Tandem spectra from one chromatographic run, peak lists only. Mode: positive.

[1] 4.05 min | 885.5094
885.5185 : 100
883.4937 : 30
882.5037 : 4
881.5092 : 3
777.4439 : 4
776.4760 : 3
761.4270 : 7
760.4272 : 24
686.4068 : 3
636.3503 : 8
635.3492 : 27
633.3362 : 5
517.3162 : 6
514.1580 : 3
511.2610 : 8
510.2587 : 14
509.2499 : 6
508.2408 : 3
502.2863 : 3
475.2785 : 3
468.2503 : 3
456.8786 : 3
451.2365 : 3
404.7468 : 3
393.2388 : 4
376.1996 : 3
345.1787 : 4
344.1652 : 4
343.1685 : 22
339.1073 : 5
325.1499 : 3
299.1590 : 3
277.1627 : 3
228.1464 : 3
224.1301 : 4
156.1131 : 3

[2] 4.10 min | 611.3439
611.3475 : 100
609.3672 : 9
609.3237 : 21
608.3132 : 11
575.3605 : 9
553.0990 : 10
520.2865 : 8
485.2285 : 8
413.1869 : 7
403.6503 : 7
387.1736 : 8
365.1357 : 8
358.1655 : 10
355.1172 : 9
337.1005 : 9
321.9344 : 8
317.2060 : 14
295.1969 : 10
294.1857 : 30
293.1840 : 55
293.1297 : 11
293.0412 : 10
291.1680 : 25
275.1728 : 40
271.0378 : 11
267.1552 : 16
228.9122 : 8
212.1265 : 8
180.1026 : 17
175.0435 : 11
168.1016 : 99
166.0798 : 13
151.0419 : 12
150.0913 : 71
149.0847 : 10
124.1189 : 8

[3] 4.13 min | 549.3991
549.3998 : 100
547.3664 : 9
547.3330 : 5
547.2894 : 9
547.2181 : 5
546.3449 : 6
533.3110 : 6
529.2110 : 5
528.7899 : 4
528.1298 : 5
527.4935 : 9
520.9885 : 4
502.3220 : 8
476.5656 : 5
473.9605 : 5
437.2616 : 6
401.2084 : 5
388.2820 : 29
339.1111 : 5
338.1117 : 12
337.1031 : 72
328.3511 : 5
272.1137 : 5
241.1628 : 5
239.1202 : 4
234.0791 : 11
211.1196 : 5
195.1200 : 5
183.1211 : 4
175.1020 : 5
172.1387 : 4
162.0750 : 6
161.1342 : 5
131.0003 : 4
116.0727 : 9
93.0684 : 4

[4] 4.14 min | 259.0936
259.0933 : 100
256.1554 : 1
242.0161 : 1
239.1429 : 1
238.1154 : 1
194.0375 : 1
118.0890 : 1
85.1015 : 1
84.9477 : 1
84.0817 : 1

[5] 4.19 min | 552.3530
552.3516 : 100
550.3377 : 78
549.3153 : 10
536.9975 : 12
534.3387 : 17
528.9894 : 13
519.9946 : 12
487.2127 : 11
481.2693 : 13
474.7161 : 12
457.2599 : 20
392.3102 : 12
391.7938 : 13
388.2798 : 27
372.2909 : 14
367.2651 : 13
361.2068 : 10
355.2637 : 26
342.9194 : 11
337.1069 : 14
301.2226 : 15
297.2190 : 10
293.0917 : 11
268.1910 : 13
262.0890 : 11
257.0320 : 10
245.1488 : 17
241.0615 : 15
211.1501 : 13
199.1492 : 16
181.0986 : 11
162.0719 : 10
145.1040 : 22
135.1227 : 11
133.9713 : 13
115.9586 : 12

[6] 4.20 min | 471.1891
471.1936 : 100
469.2854 : 9
469.2442 : 9
456.2782 : 11
452.3178 : 13
438.3265 : 11
429.2787 : 14
416.3081 : 10
414.1433 : 9
387.0491 : 10
350.1673 : 9
336.1212 : 9
319.0872 : 22
311.2023 : 13
305.1018 : 11
301.0943 : 32
299.8958 : 10
283.0802 : 9
263.1165 : 8
263.0827 : 28
262.1042 : 8
261.1090 : 48
245.0687 : 43
233.0783 : 20
227.0592 : 17
227.0426 : 13
226.0768 : 11
216.1811 : 9
207.0619 : 10
187.0627 : 9
180.0999 : 10
167.0401 : 8
157.0847 : 8
133.1040 : 8
132.9882 : 9
116.9171 : 11

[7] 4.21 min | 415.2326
415.2356 : 100
402.2264 : 9
397.2860 : 8
396.2281 : 10
395.3315 : 8
394.2292 : 8
382.2010 : 9
377.2504 : 9
335.1891 : 9
325.2051 : 8
325.1453 : 12
301.1557 : 8
298.1626 : 8
294.2907 : 8
293.2186 : 9
276.1143 : 8
239.1221 : 12
233.1111 : 9
228.0596 : 9
227.1302 : 34
219.0476 : 10
204.1406 : 10
198.0328 : 10
183.0687 : 8
181.0819 : 10
180.1051 : 9
177.0894 : 15
161.0517 : 9
154.0163 : 9
133.0995 : 9
126.1054 : 9
125.0971 : 29
123.0452 : 8
97.1025 : 15
95.0521 : 11
87.0459 : 10

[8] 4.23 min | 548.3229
548.3229 : 83
546.2612 : 7
545.3491 : 8
532.3123 : 10
531.3083 : 16
530.3064 : 33
528.0012 : 6
527.4941 : 7
526.9922 : 17
512.3020 : 15
487.2913 : 7
484.3081 : 7
482.3011 : 7
468.2396 : 7
440.2749 : 8
436.2549 : 8
434.2634 : 8
423.2606 : 7
422.2701 : 6
388.2878 : 11
354.2545 : 9
339.1080 : 8
338.1075 : 20
337.1042 : 100
337.0566 : 7
325.2557 : 7
276.1268 : 8
245.1515 : 9
233.0789 : 38
217.0855 : 7
199.1447 : 10
194.0892 : 9
183.1138 : 8
162.0770 : 7
145.0949 : 6
133.0836 : 9

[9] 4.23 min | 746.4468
746.4531 : 100
744.4316 : 18
728.4492 : 4
622.3740 : 7
621.3672 : 15
620.3600 : 6
561.3484 : 4
539.0034 : 3
503.1919 : 3
497.2891 : 4
496.2786 : 9
495.2787 : 4
494.2625 : 5
472.2836 : 4
454.2516 : 5
452.2145 : 4
433.2262 : 4
378.1320 : 3
374.1223 : 3
343.1611 : 7
337.1877 : 3
330.1888 : 4
329.1860 : 10
323.1814 : 4
293.1941 : 3
222.1158 : 4
213.1117 : 3
207.1235 : 4
205.0597 : 4
197.0069 : 3
185.1119 : 3
182.0414 : 3
168.1017 : 4
149.0558 : 6
129.0678 : 5
123.0792 : 5

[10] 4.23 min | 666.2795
663.3355 : 4
634.1221 : 3
609.7136 : 4
607.2445 : 6
595.1109 : 4
525.8101 : 4
524.1680 : 3
519.5305 : 4
519.4842 : 5
491.3138 : 3
446.4292 : 5
433.1711 : 4
426.1877 : 4
425.2111 : 6
353.2236 : 4
351.2170 : 6
338.1270 : 5
337.1259 : 22
336.1242 : 100
334.1159 : 4
333.2152 : 4
321.0985 : 19
320.0908 : 12
306.0602 : 4
303.1641 : 4
292.0930 : 18
291.1669 : 3
288.1001 : 4
285.0424 : 4
278.0794 : 10
247.0787 : 4
240.0879 : 3
201.0427 : 4
182.0941 : 4
164.1071 : 3
89.0587 : 4

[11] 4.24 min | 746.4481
746.4436 : 100
744.4263 : 10
622.3716 : 23
621.3594 : 9
603.3784 : 8
561.3389 : 8
560.3785 : 6
532.2876 : 5
509.1133 : 6
506.9477 : 6
497.2775 : 9
496.2793 : 18
495.2608 : 5
454.2581 : 5
438.2204 : 7
438.1851 : 9
413.2282 : 10
393.0549 : 8
373.2256 : 8
360.1840 : 6
337.1057 : 13
329.1968 : 15
324.1087 : 9
313.2215 : 7
293.1066 : 6
287.0981 : 6
280.1216 : 6
273.1901 : 7
271.1783 : 6
252.1228 : 8
233.0876 : 7
168.1016 : 6
155.0633 : 6
141.0642 : 5
81.0332 : 9
79.0498 : 6

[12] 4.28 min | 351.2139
351.2180 : 100
349.2276 : 5
349.1925 : 17
349.1191 : 6
346.2366 : 6
335.0392 : 5
334.4125 : 4
331.0872 : 8
329.1656 : 7
329.0240 : 6
328.1131 : 5
321.1305 : 6
306.0291 : 4
292.1935 : 5
291.1998 : 8
289.7392 : 8
287.0527 : 5
278.0760 : 6
272.1218 : 4
263.9824 : 4
258.1053 : 6
223.1326 : 7
217.1644 : 5
215.1196 : 7
207.1367 : 7
207.1086 : 9
205.0521 : 4
204.1574 : 6
195.0928 : 4
190.0580 : 7
188.8200 : 6
180.1124 : 6
170.9572 : 4
151.0919 : 4
149.0606 : 5
135.0789 : 7

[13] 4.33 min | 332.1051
332.1071 : 100
313.2350 : 3
294.2147 : 6
195.0400 : 5
178.0285 : 3
177.0300 : 21
150.0637 : 8
149.0592 : 79
140.0132 : 17
139.9158 : 3
105.0344 : 4

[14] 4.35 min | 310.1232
310.1244 : 46
308.1830 : 7
293.2119 : 5
291.1843 : 7
281.0511 : 3
279.0837 : 15
264.0998 : 4
258.1503 : 3
254.0614 : 31
233.1026 : 4
223.0190 : 26
210.0901 : 5
197.9979 : 13
197.9736 : 6
195.1127 : 5
186.9637 : 6
184.9702 : 11
184.1326 : 3
179.9862 : 4
169.1264 : 5
168.9515 : 4
167.9572 : 5
166.9568 : 100
147.1113 : 3
133.0954 : 5
125.0967 : 3
124.0467 : 3
123.0791 : 5
118.0322 : 45
117.0135 : 4
116.0146 : 66
115.9887 : 4
112.1140 : 4
101.0486 : 3
100.0202 : 51
84.0461 : 3

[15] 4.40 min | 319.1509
319.1472 : 100
317.3402 : 7
317.2094 : 6
317.1757 : 14
301.2134 : 12
299.1751 : 7
298.1935 : 9
281.0971 : 5
277.1415 : 6
277.1142 : 7
262.1037 : 9
261.1026 : 9
258.9922 : 6
254.1945 : 6
235.0842 : 7
233.1517 : 6
231.2128 : 7
225.1481 : 12
196.1792 : 7
191.1389 : 7
191.0781 : 8
181.0515 : 6
168.0769 : 7
166.0431 : 6
161.1346 : 5
151.0675 : 5
105.0702 : 7
94.0287 : 8
84.9612 : 6

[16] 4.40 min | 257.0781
257.0787 : 100
255.1328 : 4
248.0258 : 4
241.1757 : 2
239.1264 : 3
231.1240 : 4
223.0545 : 3
223.0248 : 4
221.1522 : 7
205.0216 : 4
199.1088 : 3
196.1356 : 4
165.0549 : 4
163.0744 : 8
153.0874 : 3
149.0428 : 4
147.1163 : 2
143.0878 : 5
140.1061 : 4
139.1126 : 3
137.1391 : 4
127.0868 : 3
127.0150 : 5
118.0900 : 3
117.0943 : 5
116.1064 : 4
114.0307 : 4
113.0590 : 5
109.0878 : 5
105.0715 : 4
93.0725 : 3

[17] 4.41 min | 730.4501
730.4542 : 100
728.4560 : 10
631.3403 : 4
606.3725 : 13
605.3698 : 38
564.3119 : 4
547.2390 : 3
545.3598 : 5
519.2669 : 4
481.2949 : 5
480.2822 : 14
479.2702 : 7
468.2529 : 3
455.1564 : 6
447.2641 : 4
444.7727 : 4
420.1729 : 4
384.2116 : 4
377.1086 : 3
367.2505 : 3
366.1941 : 3
343.1645 : 8
335.1941 : 4
330.0739 : 4
314.2002 : 5
313.1871 : 9
275.0861 : 4
274.0738 : 3
259.1676 : 3
255.2104 : 3
233.1449 : 4
229.1240 : 4
198.1120 : 3
196.1149 : 6
165.1641 : 3
147.0801 : 5

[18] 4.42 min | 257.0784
257.0775 : 100
255.1749 : 3
251.0784 : 7
249.0985 : 5
237.1163 : 6
225.0580 : 4
223.1604 : 5
222.0697 : 4
221.1528 : 9
207.1431 : 7
206.0904 : 5
200.1281 : 4
189.0431 : 3
184.1034 : 4
175.1489 : 6
173.0225 : 5
169.0499 : 3
163.0741 : 3
157.1002 : 4
155.0699 : 7
153.0839 : 4
149.0937 : 5
144.1098 : 4
137.0958 : 5
133.0844 : 3
115.0523 : 5
106.0377 : 4
105.0341 : 10
83.0868 : 5

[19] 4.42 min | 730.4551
730.4529 : 100
728.4457 : 11
727.2836 : 3
607.3793 : 6
606.3655 : 8
605.3764 : 24
604.4051 : 2
545.3463 : 2
531.3477 : 3
489.2833 : 2
481.2881 : 5
480.2846 : 26
479.4308 : 2
479.2713 : 3
479.2239 : 2
479.1767 : 2
478.2748 : 2
422.2036 : 2
419.2546 : 2
415.2509 : 3
361.2568 : 3
343.1649 : 4
338.0932 : 2
323.1678 : 3
321.0888 : 3
313.1908 : 17
313.1415 : 3
311.1689 : 3
309.7967 : 2
261.1548 : 2
261.0988 : 3
256.1547 : 3
254.1800 : 2
197.1083 : 2
167.0767 : 2
151.0752 : 3

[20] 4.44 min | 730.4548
730.4527 : 100
728.4397 : 13
695.9626 : 2
606.3734 : 8
605.3711 : 22
548.8806 : 2
545.3481 : 2
539.2729 : 2
531.3450 : 2
481.2889 : 3
480.2877 : 12
479.2782 : 6
478.2721 : 6
468.2276 : 2
438.2115 : 2
433.2673 : 2
418.2405 : 3
402.1997 : 2
376.2519 : 2
364.2048 : 4
362.2575 : 2
360.2430 : 3
353.0573 : 2
344.2075 : 3
343.1617 : 2
323.1774 : 2
314.1947 : 4
313.1916 : 5
313.1515 : 3
268.1875 : 3
245.1232 : 2
163.1105 : 2
157.0889 : 2
146.0844 : 3
128.0618 : 3
117.0675 : 2

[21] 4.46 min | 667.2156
354.1020 : 23
353.0998 : 100
339.1125 : 3
338.1091 : 14
337.1048 : 61

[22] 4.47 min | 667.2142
354.1004 : 22
353.0977 : 100
338.1062 : 17
337.1033 : 53

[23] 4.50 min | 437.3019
437.3024 : 94
435.3237 : 10
435.2704 : 100
435.2119 : 17
435.0831 : 9
427.6974 : 8
422.2977 : 13
385.3015 : 9
377.2040 : 8
376.2452 : 8
355.2312 : 10
351.1914 : 9
339.2336 : 10
327.0402 : 11
321.2070 : 8
311.1461 : 10
297.8509 : 8
293.1748 : 8
277.1686 : 9
276.9926 : 8
276.2016 : 23
276.1537 : 8
268.1028 : 9
267.2168 : 36
248.1320 : 8
208.1119 : 8
204.1760 : 24
177.0481 : 8
167.0434 : 10
151.0800 : 9
150.1203 : 10
144.0791 : 12
141.1623 : 8
141.0629 : 8
133.0939 : 7
116.0661 : 8

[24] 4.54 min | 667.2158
609.2546 : 3
549.2281 : 5
355.1064 : 5
354.1036 : 16
353.0984 : 100
338.1054 : 14
337.1033 : 100
336.2158 : 3
335.2163 : 13
335.1825 : 5
127.0941 : 4

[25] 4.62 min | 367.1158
365.1368 : 100
349.0605 : 3

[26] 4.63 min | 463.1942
463.1941 : 100
461.3366 : 2
461.2356 : 4
460.0555 : 2
405.1061 : 3
401.6620 : 3
401.1151 : 3
397.2512 : 2
384.3925 : 4
363.1785 : 3
359.2451 : 4
356.2240 : 2
349.2286 : 2
348.1090 : 3
347.1230 : 14
343.2779 : 2
336.1181 : 4
327.1425 : 2
323.2144 : 4
308.0786 : 3
289.0755 : 2
283.1585 : 3
280.1902 : 2
273.0503 : 2
269.1256 : 2
197.0669 : 2
195.0148 : 3
172.1289 : 3
169.0794 : 3
167.0878 : 2
164.9177 : 3
157.0704 : 2
155.1128 : 4
145.1016 : 3
101.8717 : 2
100.0766 : 3

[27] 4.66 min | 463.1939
463.1934 : 100
461.2908 : 10
461.2507 : 3
460.6973 : 6
436.2001 : 3
430.4383 : 3
417.1524 : 2
382.3085 : 3
375.9743 : 3
348.1161 : 3
347.1078 : 7
337.1239 : 12
336.1235 : 25
332.1641 : 3
331.1754 : 4
321.0953 : 6
318.0784 : 3
306.0706 : 4
301.1513 : 2
300.1107 : 2
299.1419 : 4
298.1302 : 5
297.1262 : 8
292.0903 : 4
278.0851 : 5
246.1841 : 3
243.2158 : 3
243.0816 : 4
238.1183 : 3
233.0748 : 4
211.0864 : 5
168.0786 : 3
166.1232 : 2
150.0559 : 2
133.0630 : 3
83.0825 : 3

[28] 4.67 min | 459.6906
459.6909 : 16
457.3191 : 4
457.2644 : 7
457.1405 : 4
455.9500 : 4
443.2662 : 5
441.3719 : 3
434.0931 : 4
400.6979 : 4
347.0935 : 5
338.1261 : 11
337.1237 : 26
337.0928 : 3
336.1225 : 100
335.9407 : 4
330.1653 : 4
321.0975 : 20
320.0891 : 17
307.1162 : 7
306.0735 : 8
304.0958 : 5
297.1186 : 17
293.0962 : 5
292.0904 : 6
290.0846 : 4
289.1558 : 4
278.0789 : 4
243.0823 : 3
233.0812 : 4
227.1311 : 3
209.1058 : 5
194.1121 : 5
168.0816 : 3
163.0750 : 4
150.0951 : 3
149.0580 : 7

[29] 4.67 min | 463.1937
463.1947 : 100
461.2923 : 3
460.6918 : 3
443.2509 : 3
425.2521 : 3
375.0512 : 4
369.1443 : 3
348.1089 : 4
347.1078 : 9
339.9748 : 4
337.1330 : 8
336.1203 : 37
324.1870 : 4
322.1082 : 3
321.0922 : 4
320.0870 : 8
318.0642 : 3
298.1255 : 7
297.1273 : 16
292.0959 : 9
278.0758 : 3
271.1253 : 3
269.1264 : 3
263.0616 : 3
256.1039 : 4
247.1517 : 4
245.0852 : 3
243.0852 : 10
241.1372 : 4
238.1142 : 6
229.2014 : 5
196.0884 : 4
177.0412 : 3
171.1384 : 3
159.0480 : 4
85.0987 : 3

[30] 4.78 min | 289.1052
289.1029 : 100
287.1465 : 9
287.1098 : 8
286.2517 : 12
251.2038 : 7
248.1472 : 6
241.1216 : 8
237.0676 : 6
235.2250 : 11
220.9345 : 17
202.1599 : 8
198.0172 : 9
192.9917 : 7
189.1637 : 7
174.0941 : 8
165.0699 : 6
155.0797 : 9
130.0653 : 9
123.0427 : 9
116.0691 : 9
106.0873 : 10

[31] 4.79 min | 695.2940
695.2933 : 100
693.4015 : 9
693.3205 : 14
672.6067 : 9
657.4120 : 7
636.2695 : 7
635.2607 : 30
631.2900 : 7
623.4319 : 8
620.2371 : 10
605.2533 : 9
601.3384 : 9
584.7408 : 10
575.2509 : 7
551.3239 : 7
441.2190 : 8
382.0027 : 7
369.1150 : 7
365.1450 : 13
362.0706 : 10
352.2351 : 7
337.1017 : 20
313.1641 : 8
307.1654 : 8
293.1778 : 7
276.2070 : 7
267.0621 : 9
255.1629 : 10
254.9977 : 9
209.1313 : 7
181.1033 : 7
159.1001 : 7
149.0864 : 7
121.0584 : 7
119.0905 : 7
95.0862 : 8

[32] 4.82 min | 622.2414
619.3947 : 5
609.3545 : 3
602.0292 : 4
600.0317 : 3
584.3466 : 3
565.2427 : 4
513.6709 : 4
461.7152 : 3
431.2795 : 3
365.1364 : 3
339.2241 : 4
339.1947 : 3
339.1193 : 4
338.1082 : 18
337.1045 : 100
337.0633 : 5
335.2051 : 5
293.1776 : 4
245.9314 : 4
237.0746 : 3
229.1302 : 3
228.1346 : 4
175.1413 : 3
85.9143 : 3
81.0697 : 4

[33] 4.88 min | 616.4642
616.4589 : 100
614.3538 : 13
612.2871 : 12
608.0910 : 15
600.4313 : 14
599.4446 : 30
595.4293 : 12
591.0872 : 11
573.9233 : 13
560.1729 : 15
529.2328 : 11
495.1037 : 13
485.2819 : 14
477.2996 : 12
446.7313 : 10
445.2434 : 10
425.2726 : 12
415.0659 : 10
397.2352 : 12
379.0747 : 11
349.2504 : 12
337.1130 : 12
311.0979 : 17
303.1290 : 20
301.1625 : 10
291.2194 : 18
286.1163 : 11
275.0917 : 10
255.1586 : 13
233.1757 : 23
219.1500 : 15
197.1555 : 11
189.1134 : 11
175.1340 : 40
162.1105 : 11
117.0902 : 43

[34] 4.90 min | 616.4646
616.4638 : 100
614.2860 : 20
613.8138 : 23
613.4507 : 11
613.3475 : 32
613.3104 : 29
601.6724 : 14
600.4508 : 30
599.4408 : 58
553.2456 : 12
549.7858 : 11
489.3379 : 23
476.2941 : 13
437.2500 : 12
380.1094 : 18
354.0184 : 14
351.2311 : 11
349.9539 : 14
338.1135 : 16
337.0960 : 11
303.0862 : 13
301.1833 : 12
293.1206 : 12
289.9539 : 11
261.1891 : 11
258.1537 : 11
249.1225 : 14
205.9305 : 16
176.1425 : 18
175.1310 : 48
144.0914 : 11
136.1098 : 11
135.1205 : 10
126.0957 : 14
117.0930 : 35
115.0736 : 11

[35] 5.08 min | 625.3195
625.3232 : 100
623.2995 : 4
622.2472 : 2
622.0280 : 6
621.4427 : 2
594.3226 : 2
481.2415 : 2
438.2257 : 5
437.2141 : 16
437.1683 : 2
381.2234 : 3
352.8270 : 2
342.1309 : 2
337.2271 : 2
337.1021 : 3
335.2263 : 2
324.1810 : 2
323.1438 : 2
311.9478 : 2
271.0351 : 2
267.1657 : 2
243.1335 : 2
228.1060 : 2
227.1294 : 5
219.1190 : 2
211.0849 : 2
205.1572 : 2
177.1091 : 3
176.0705 : 2
173.0953 : 2
171.1032 : 2
159.0710 : 2
157.1091 : 2
143.1194 : 2
135.0133 : 2
121.1048 : 3

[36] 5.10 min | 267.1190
265.1847 : 63
245.0678 : 63
233.2233 : 57
225.1341 : 74
222.1943 : 54
221.0175 : 71
220.1708 : 51
196.0632 : 57
159.1109 : 69
145.1074 : 100
111.1149 : 74

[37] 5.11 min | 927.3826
927.3877 : 26
925.0237 : 6
924.0170 : 35
923.8712 : 4
923.0099 : 100
922.8781 : 3
922.0023 : 4
868.3491 : 4
867.3568 : 6
790.9897 : 6
678.9792 : 6
677.9714 : 6
453.9489 : 5
247.9341 : 5
246.9415 : 4
245.9354 : 6
193.1010 : 4
145.0996 : 3

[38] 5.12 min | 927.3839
927.3862 : 42
925.0229 : 4
924.0167 : 37
923.0171 : 100
922.0081 : 7
868.3627 : 5
867.3581 : 12
807.3702 : 6
807.3340 : 6
791.9941 : 4
790.9880 : 7
789.9858 : 4
678.9753 : 11
677.9783 : 5
677.0013 : 3
627.2775 : 3
605.3762 : 3
567.2491 : 4
566.9601 : 7
565.9592 : 5
546.9565 : 4
433.9395 : 3
341.9335 : 8
321.9349 : 5
305.1867 : 4
247.9297 : 4
229.9220 : 4
155.0807 : 3

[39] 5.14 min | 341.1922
341.1966 : 100
339.2839 : 7
339.2565 : 6
339.1718 : 10
339.1193 : 42
338.1122 : 6
331.2100 : 7
315.0483 : 8
312.1204 : 6
305.1726 : 6
279.2261 : 6
277.1882 : 9
271.0497 : 7
265.2209 : 7
260.1748 : 7
259.1707 : 8
258.1250 : 8
244.2563 : 7
224.1307 : 6
223.0785 : 6
222.9976 : 7
221.1827 : 6
221.1052 : 7
213.2177 : 8
210.1491 : 6
204.9279 : 9
197.0842 : 6
193.0748 : 9
181.0432 : 8
164.0762 : 8
163.0747 : 63
139.0741 : 8
133.9690 : 7
105.0364 : 14
97.0991 : 10
79.0534 : 10

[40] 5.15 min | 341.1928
341.1943 : 100
339.2343 : 7
339.2024 : 2
339.1648 : 7
339.1072 : 20
338.9809 : 2
333.1787 : 3
322.1646 : 3
311.1184 : 4
305.1644 : 5
300.8788 : 3
294.1723 : 3
294.0063 : 3
289.2112 : 3
285.1292 : 3
277.2442 : 3
277.2183 : 5
269.1291 : 3
266.1034 : 2
259.0359 : 3
257.2345 : 3
254.9830 : 3
249.0110 : 2
221.1180 : 4
207.0597 : 3
186.2263 : 3
163.0757 : 62
155.0873 : 4
149.1260 : 5
139.0980 : 4
124.8761 : 3
123.0478 : 5
105.0355 : 15
105.0152 : 4
95.0899 : 4

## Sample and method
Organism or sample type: Homo sapiens
MS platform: maXis
Study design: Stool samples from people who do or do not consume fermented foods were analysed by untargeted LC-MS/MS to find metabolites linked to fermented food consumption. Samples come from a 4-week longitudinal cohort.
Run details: material: feces
Data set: Danone fermentation study
Repository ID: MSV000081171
